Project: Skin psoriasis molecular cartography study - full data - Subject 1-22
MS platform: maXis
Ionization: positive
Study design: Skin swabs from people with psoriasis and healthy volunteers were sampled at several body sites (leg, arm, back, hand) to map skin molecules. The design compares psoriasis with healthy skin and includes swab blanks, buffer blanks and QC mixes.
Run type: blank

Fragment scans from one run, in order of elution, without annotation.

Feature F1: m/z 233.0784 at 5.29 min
strong (>30%): 233.077
weak (<5%): 217.100 215.135 223.035 137.095 215.026 143.106 169.175 193.991 199.175 216.062 204.157

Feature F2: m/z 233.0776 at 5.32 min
strong (>30%): 233.077
medium (5-30%): 217.106 151.076
weak (<5%): 199.175 171.107 91.052 215.059 175.057 218.109 216.056 191.028 197.001

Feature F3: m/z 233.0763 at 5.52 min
strong (>30%): 233.077
medium (5-30%): 217.103 175.032
weak (<5%): 102.062 99.000 124.116 215.105 215.173 190.982

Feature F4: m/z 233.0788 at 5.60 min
strong (>30%): 233.078
medium (5-30%): 217.109
weak (<5%): 177.008 197.116 149.047 173.082 127.079 155.103 129.103 172.028 193.003 175.042 200.117 151.142

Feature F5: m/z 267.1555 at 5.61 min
strong (>30%): 267.158
medium (5-30%): 265.144 209.117 249.149 251.176
weak (<5%): 123.116 149.094 107.967 250.210 131.070 87.044 107.937 193.127 245.075

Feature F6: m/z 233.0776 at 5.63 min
strong (>30%): 233.077
medium (5-30%): 217.138 159.101 199.105
weak (<5%): 111.112 135.100 117.071 231.092 161.043 207.145 217.092 205.005 115.071 192.887

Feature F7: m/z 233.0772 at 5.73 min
strong (>30%): 233.077
medium (5-30%): 217.107
weak (<5%): 173.078 157.088 107.969 199.098 209.073 198.145 97.064 216.126 215.134 83.085 214.026 149.131

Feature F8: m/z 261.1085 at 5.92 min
strong (>30%): 261.108
medium (5-30%): 227.161 160.957 227.191 123.082 180.025 141.093 171.092 127.073 144.098 135.008 216.180
weak (<5%): 203.033 203.089

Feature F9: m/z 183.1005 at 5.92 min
strong (>30%): 183.099
medium (5-30%): 95.089 159.970 125.058 131.970 165.096 80.962
weak (<5%): 137.094

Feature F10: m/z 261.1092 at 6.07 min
strong (>30%): 261.110
medium (5-30%): 143.109 259.147 219.974 235.082 109.064 245.140
weak (<5%): 219.154 175.029 155.066 207.142 227.159 225.167 235.161

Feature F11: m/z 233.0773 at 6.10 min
strong (>30%): 233.078
medium (5-30%): 217.107
weak (<5%): 161.097 217.141 169.085 187.998 174.995 200.859 137.097

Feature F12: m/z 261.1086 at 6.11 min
strong (>30%): 261.107
medium (5-30%): 227.164 225.150 189.998 228.050 193.049 209.157 109.086 227.124 177.060 106.073 250.103 242.146 151.101

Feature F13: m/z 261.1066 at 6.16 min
strong (>30%): 261.110
medium (5-30%): 176.043 134.999 111.043 168.073 209.112 209.157 203.062 203.016 244.064 225.145 203.031 259.177 183.138

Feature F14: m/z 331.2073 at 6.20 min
strong (>30%): 149.060 331.209
medium (5-30%): 329.189 150.063 101.058
weak (<5%): 184.876 97.015 106.033 125.097 293.086 313.224

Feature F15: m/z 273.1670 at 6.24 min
strong (>30%): 273.168
medium (5-30%): 137.025 255.180 237.221 271.175 163.110 255.234 177.057 175.074
weak (<5%): 271.143 125.081

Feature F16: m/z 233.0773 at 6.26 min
strong (>30%): 233.076
medium (5-30%): 217.104 173.078
weak (<5%): 217.157 179.103 107.962 191.022 139.984

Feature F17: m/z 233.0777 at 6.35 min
strong (>30%): 233.080
medium (5-30%): 217.105 168.949 155.067 189.109 210.947
weak (<5%): 171.072 203.138 109.062

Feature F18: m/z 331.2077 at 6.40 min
strong (>30%): 331.209 149.059
medium (5-30%): 150.061
weak (<5%): 105.032 329.196 268.164 306.127 312.182 209.021 118.968 313.219 265.250 196.040

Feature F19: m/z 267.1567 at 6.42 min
strong (>30%): 267.157
medium (5-30%): 249.159 107.966
weak (<5%): 104.994 231.160 265.145 181.120 207.138 249.073 250.072 248.168 251.187 80.945 190.992

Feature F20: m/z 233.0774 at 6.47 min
strong (>30%): 233.077
medium (5-30%): 163.074 217.103 106.042 217.150 199.107 107.973
weak (<5%): 167.063 205.097 157.023 163.125

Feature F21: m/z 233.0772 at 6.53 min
strong (>30%): 233.077
medium (5-30%): 217.105 175.030
weak (<5%): 117.062 174.962 199.201 101.060 109.103 116.004 96.921

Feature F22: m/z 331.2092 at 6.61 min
strong (>30%): 149.059 331.207
medium (5-30%): 105.031 329.195 150.063 137.093
weak (<5%): 155.066 269.178 291.708 287.999 315.050 271.055 253.252 105.068

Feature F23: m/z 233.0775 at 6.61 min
strong (>30%): 233.077
weak (<5%): 95.085 199.136 101.070 179.001 126.098 101.056 215.164 151.003 177.049 173.001 217.105 107.964

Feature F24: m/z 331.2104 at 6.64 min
strong (>30%): 331.209 149.059
medium (5-30%): 329.195 105.031 313.284
weak (<5%): 133.103 150.099 150.065 132.086 117.074 246.174 127.070 312.338 279.236

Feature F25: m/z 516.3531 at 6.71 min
strong (>30%): 516.353
medium (5-30%): 499.326 373.189 135.079 103.041 247.200 131.072 243.943 380.190 247.303 454.337 379.195 513.808 165.086

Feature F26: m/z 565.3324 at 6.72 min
strong (>30%): 565.333
medium (5-30%): 337.102 563.370 338.103 507.340
weak (<5%): 549.083 287.144 481.224 252.124 299.888 459.030 185.037 449.384 177.106

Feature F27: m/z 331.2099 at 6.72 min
strong (>30%): 331.209 149.058
medium (5-30%): 329.194 150.060
weak (<5%): 82.944 117.076 315.116 98.067 189.049 250.255 267.162 221.072 209.076 329.282

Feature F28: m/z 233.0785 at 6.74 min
strong (>30%): 233.077
weak (<5%): 217.113 111.043 197.123 114.091 200.100 174.066 121.103 198.137 169.160 215.012 197.087 139.076

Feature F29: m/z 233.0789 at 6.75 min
strong (>30%): 233.079
medium (5-30%): 215.129
weak (<5%): 107.965 183.102 99.041 153.091 133.029 96.922 199.133 217.100 175.114 216.183 218.102

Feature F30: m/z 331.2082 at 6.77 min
strong (>30%): 331.208 149.057
medium (5-30%): 329.193 149.083 150.063 313.285 105.035
weak (<5%): 196.138 220.126 329.234 314.298 329.159 285.183
